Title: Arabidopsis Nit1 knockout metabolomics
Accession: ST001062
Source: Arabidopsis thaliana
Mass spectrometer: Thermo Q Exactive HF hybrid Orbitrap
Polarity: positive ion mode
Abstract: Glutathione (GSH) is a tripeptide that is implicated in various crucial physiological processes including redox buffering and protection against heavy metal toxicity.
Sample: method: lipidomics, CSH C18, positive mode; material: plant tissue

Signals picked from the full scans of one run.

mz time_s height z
149.023 6 2.5e6 -
214.074 12 3.7e5 -
163.133 14 1.3e6 -
149.023 14 2.6e6 -
214.102 20 1.1e6 -
380.080 23 7.0e5 -
202.126 23 3.2e6 -
258.110 23 3.1e6 -
207.059 23 2.9e6 -
358.099 23 2.9e6 -
160.076 23 2.6e6 -
236.168 23 2.4e6 1
196.046 23 2.3e6 -
400.146 23 2.0e6 -
237.069 23 1.8e6 -
438.056 23 1.2e6 -
228.107 23 1.1e6 -
162.040 23 8.7e5 -
194.121 23 4.9e5 -
633.121 23 2.4e6 -
570.219 23 1.7e6 -
124.039 23 7.9e5 -
236.114 23 6.9e5 -
341.087 23 6.5e5 -
422.166 23 5.5e5 -
387.129 23 5.3e5 -
779.180 23 5.1e5 -
561.159 23 5.1e5 -
175.039 23 4.6e5 -
340.079 23 4.4e5 -
138.055 23 4.4e5 -
346.150 23 4.2e5 -
137.060 23 3.9e5 -
532.075 23 3.4e5 -
617.127 24 3.2e6 -
332.134 24 2.5e6 -
409.111 24 2.2e6 1
303.084 24 2.1e6 1
808.303 24 2.0e6 1
302.135 24 1.4e6 -
126.999 24 1.3e6 -
535.181 24 1.3e6 1
158.081 24 1.3e6 -
224.077 24 1.2e6 -
291.084 24 1.2e6 -
282.155 24 1.1e6 -
263.017 24 1.1e6 -
337.072 24 1.0e6 -
610.214 24 9.7e5 -
146.060 24 9.5e5 -
373.080 24 9.3e5 -
338.064 24 8.6e5 -
339.085 24 8.1e5 -
362.064 24 7.0e5 -
398.167 24 6.6e5 -
540.245 24 6.5e5 1
341.064 24 6.3e5 -
538.229 24 6.1e5 -
487.192 24 6.0e5 -
621.158 24 6.0e5 -
162.055 24 5.8e5 -
363.069 24 5.7e5 -
559.158 24 5.4e5 -
318.155 24 5.4e5 -
601.153 24 5.1e5 -
136.062 24 4.9e5 -
428.087 24 4.9e5 -
370.122 24 4.6e5 -
441.137 24 2.7e6 -
129.102 24 1.9e6 -
341.818 24 1.8e6 -
121.065 24 1.4e6 -
136.079 24 1.4e6 -
146.093 24 1.2e6 -
192.142 24 1.2e6 -
145.010 24 1.0e6 -
186.036 24 9.4e5 -
442.770 24 9.3e5 -
138.091 24 8.6e5 -
187.057 24 8.0e5 -
242.865 24 7.5e5 -
364.083 24 6.6e5 -
249.046 24 4.4e5 -
619.129 24 3.9e5 -
615.169 24 3.9e5 -
150.113 24 3.7e5 -
236.905 24 4.2e6 -
170.066 24 3.8e6 -
223.876 24 3.1e6 -
240.866 24 2.9e6 -
416.999 24 2.4e6 1
307.838 24 1.8e6 -
141.913 24 1.5e6 -
254.161 24 1.2e6 -
122.925 24 1.1e6 -
145.145 24 9.5e5 -
173.140 24 9.0e5 -
307.177 24 8.0e5 -
351.106 24 6.8e5 -
517.950 24 6.2e5 -
393.135 24 5.7e5 -
222.988 24 5.5e5 -
335.111 24 5.4e5 -
172.064 24 5.3e5 -
169.046 24 4.1e5 -
291.182 24 3.8e5 -
188.077 24 3.7e5 -
265.016 24 3.6e5 -
129.102 25 4.0e6 -
206.886 25 2.5e6 -
234.125 25 1.0e6 -
156.042 25 9.0e5 -
252.883 25 8.3e5 -
148.114 25 7.8e5 -
150.078 25 7.7e5 -
132.126 25 7.7e5 -
188.176 25 6.4e5 -
127.123 25 6.4e5 -
201.089 25 4.8e5 -
160.108 25 4.6e5 -
241.155 25 4.0e5 -
241.999 25 3.5e5 -
184.020 25 3.7e6 -
166.086 25 2.1e6 1
125.986 25 1.8e6 -
233.079 25 1.7e6 -
189.053 25 1.7e6 -
220.118 25 1.0e6 -
139.050 25 6.8e5 -
132.102 25 6.4e5 -
205.097 25 4.3e5 -
147.047 25 3.8e5 -
164.074 25 3.6e5 -
179.118 25 3.4e5 -
195.123 26 1.5e6 -
245.006 26 1.3e6 -
229.038 26 1.1e6 -
239.149 26 8.3e5 -
184.003 26 6.4e5 -
170.081 26 6.2e5 -
275.043 26 5.5e5 -
142.977 26 5.1e5 -
129.037 26 5.0e5 -
256.176 26 3.7e5 -
191.121 26 3.2e5 -
125.986 26 3.6e6 -
167.013 26 2.3e6 -
242.115 26 2.0e6 -
186.044 26 5.7e5 -
168.066 26 3.9e5 -
259.048 27 1.7e6 1
200.074 27 1.3e6 -
316.212 27 9.8e5 -
432.187 27 5.0e5 -
323.053 27 4.5e5 -
150.055 27 4.4e5 -
437.121 27 4.4e5 -
483.107 27 4.3e5 -
145.017 27 4.1e5 -
180.069 27 3.9e5 -
226.084 27 2.4e6 1
409.163 27 2.1e6 1
319.115 27 1.8e6 1
344.053 27 1.7e6 1
142.123 27 1.6e6 -
404.228 27 1.5e6 -
323.089 27 1.3e6 -
160.079 27 1.1e6 -
160.133 27 9.8e5 -
389.157 27 9.7e5 1
371.147 27 7.8e5 -
439.137 27 7.8e5 1
191.082 27 7.5e5 -
152.107 27 7.0e5 -
387.142 27 6.5e5 -
406.207 27 6.4e5 -
173.058 27 6.3e5 -
257.102 27 5.5e5 -
633.146 27 5.1e5 -
501.118 27 4.7e5 -
213.091 27 4.6e5 -
241.084 27 4.0e5 -
298.186 27 3.6e5 -
427.173 27 3.5e5 -
568.325 27 3.4e5 -
298.097 27 3.2e5 -
317.100 27 3.2e5 -
217.191 27 4.0e6 1
559.289 27 3.6e6 1
335.160 27 3.5e6 1
207.138 27 3.2e6 1
210.170 27 3.0e6 -
829.232 27 2.7e6 1
188.128 27 2.5e6 -
188.111 27 2.1e6 -
808.303 27 2.0e6 -
221.092 27 1.8e6 -
239.092 27 1.7e6 -
517.203 27 1.7e6 1
146.060 27 1.5e6 1
